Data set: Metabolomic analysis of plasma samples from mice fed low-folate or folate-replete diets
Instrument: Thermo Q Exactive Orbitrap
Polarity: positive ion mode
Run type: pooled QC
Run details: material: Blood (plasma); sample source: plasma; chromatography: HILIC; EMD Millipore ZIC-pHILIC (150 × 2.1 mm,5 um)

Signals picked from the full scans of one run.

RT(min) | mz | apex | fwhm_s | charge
6.37 | 141.066 | 1.2e6 | 8 | -
6.37 | 212.084 | 6.3e5 | 50 | -
6.37 | 126.103 | 4.4e5 | 114 | -
6.39 | 164.092 | 1.6e6 | 14 | 1
6.39 | 123.055 | 7.2e5 | 14 | -
6.39 | 118.065 | 6.8e5 | 20 | 1
6.39 | 158.068 | 3.6e5 | 14 | -
6.41 | 188.071 | 3.2e7 | 19 | 1
6.41 | 227.079 | 1.3e6 | 18 | 1
6.41 | 144.081 | 9.0e5 | 18 | -
6.41 | 109.063 | 7.2e5 | 16 | -
6.41 | 132.081 | 5.5e5 | 19 | -
6.41 | 249.061 | 4.7e5 | 14 | 1
6.41 | 243.053 | 4.3e5 | 17 | -
6.41 | 170.060 | 4.0e5 | 19 | -
6.43 | 146.060 | 1.7e6 | 19 | 1
6.43 | 159.092 | 9.3e5 | 19 | -
6.45 | 205.097 | 1.5e7 | 19 | 1
6.45 | 73.065 | 2.3e6 | 10 | -
6.47 | 235.913 | 6.6e5 | 230 | -
6.55 | 124.087 | 2.5e6 | 8 | -
6.55 | 138.055 | 1.5e6 | 16 | -
6.61 | 73.065 | 2.2e6 | 10 | -
6.65 | 124.087 | 2.4e6 | 6 | -
6.65 | 104.071 | 1.5e6 | 17 | -
6.65 | 139.050 | 7.6e5 | 5 | -
6.69 | 89.060 | 2.7e6 | 29 | -
6.69 | 117.091 | 1.6e6 | 28 | -
6.69 | 112.051 | 1.0e6 | 16 | -
6.69 | 212.012 | 3.3e5 | 29 | -
6.71 | 95.060 | 1.3e6 | 7 | -
6.71 | 88.076 | 9.2e5 | 16 | -
6.73 | 244.093 | 5.0e5 | 14 | 1
6.75 | 194.118 | 5.0e5 | 387 | -
6.79 | 405.199 | 3.9e5 | 47 | 1
6.83 | 146.980 | 2.0e6 | 194 | -
6.85 | 139.050 | 2.3e7 | 13 | 1
6.85 | 172.116 | 4.2e5 | 381 | -
6.87 | 121.040 | 8.2e5 | 12 | -
6.91 | 103.955 | 3.1e5 | 374 | -
6.93 | 118.123 | 1.2e6 | 16 | 1
6.95 | 117.091 | 1.4e6 | 5 | -
6.99 | 104.071 | 4.2e6 | 14 | 1
6.99 | 267.059 | 8.8e5 | 16 | 1
6.99 | 88.076 | 8.8e5 | 11 | 1
6.99 | 112.087 | 8.7e5 | 14 | -
6.99 | 148.097 | 4.6e5 | 14 | -
6.99 | 187.058 | 4.4e5 | 13 | -
7.01 | 73.065 | 2.1e6 | 17 | -
7.01 | 157.061 | 6.4e5 | 14 | 1
7.01 | 616.175 | 5.9e5 | 73 | -
7.03 | 149.023 | 2.0e6 | 848 | -
7.05 | 261.144 | 6.2e5 | 18 | -
7.07 | 130.086 | 2.8e6 | 16 | 1
7.11 | 72.081 | 3.7e6 | 4 | -
7.11 | 168.069 | 7.5e5 | 17 | -
7.11 | 212.015 | 3.5e5 | 14 | -
7.13 | 117.091 | 1.4e6 | 6 | -
7.13 | 95.060 | 1.3e6 | 19 | -
7.13 | 212.103 | 6.8e5 | 98 | -
7.15 | 89.060 | 2.5e6 | 26 | -
7.17 | 124.087 | 3.0e6 | 30 | -
7.17 | 88.076 | 1.0e6 | 19 | -
7.17 | 194.085 | 8.9e5 | 146 | -
7.17 | 240.109 | 3.4e5 | 16 | 1
7.19 | 118.086 | 2.3e7 | 16 | 1
7.19 | 170.092 | 6.1e6 | 16 | 1
7.19 | 214.091 | 5.8e6 | 223 | -
7.19 | 124.100 | 2.0e6 | 6 | -
7.19 | 212.177 | 4.1e5 | 68 | -
7.19 | 257.186 | 4.0e5 | 14 | 1
7.21 | 72.081 | 6.2e6 | 11 | 1
7.21 | 77.091 | 1.2e6 | 13 | -
7.21 | 212.087 | 8.3e5 | 140 | -
7.21 | 212.012 | 4.0e5 | 8 | -
7.23 | 124.100 | 2.1e6 | 8 | -
7.25 | 834.717 | 3.1e5 | 22 | -
7.29 | 927.130 | 3.6e5 | 6 | -
7.31 | 122.084 | 9.3e5 | 4 | -
7.31 | 152.057 | 5.0e5 | 13 | -
7.31 | 834.516 | 3.4e5 | 7 | -
7.33 | 112.087 | 9.9e5 | 292 | -
7.33 | 212.105 | 7.9e5 | 132 | -
7.39 | 70.065 | 1.5e6 | 5 | -
7.39 | 927.240 | 3.4e5 | 42 | -
7.41 | 124.087 | 2.5e6 | 14 | -
7.41 | 73.065 | 2.4e6 | 24 | -
7.41 | 117.091 | 1.5e6 | 34 | 1
7.41 | 88.076 | 8.2e5 | 7 | -
7.41 | 152.047 | 4.1e5 | 480 | -
7.43 | 116.066 | 3.8e5 | 7 | -
7.47 | 117.074 | 4.4e6 | 13 | 1
7.49 | 116.071 | 8.0e7 | 13 | 1
7.49 | 122.084 | 1.6e7 | 13 | -
7.49 | 125.071 | 2.4e6 | 5 | -
7.49 | 70.065 | 2.1e6 | 6 | 1
7.49 | 75.076 | 1.4e6 | 12 | -
7.49 | 327.158 | 6.9e5 | 16 | 1
7.49 | 121.081 | 5.0e5 | 13 | -
7.55 | 125.071 | 2.3e6 | 51 | -
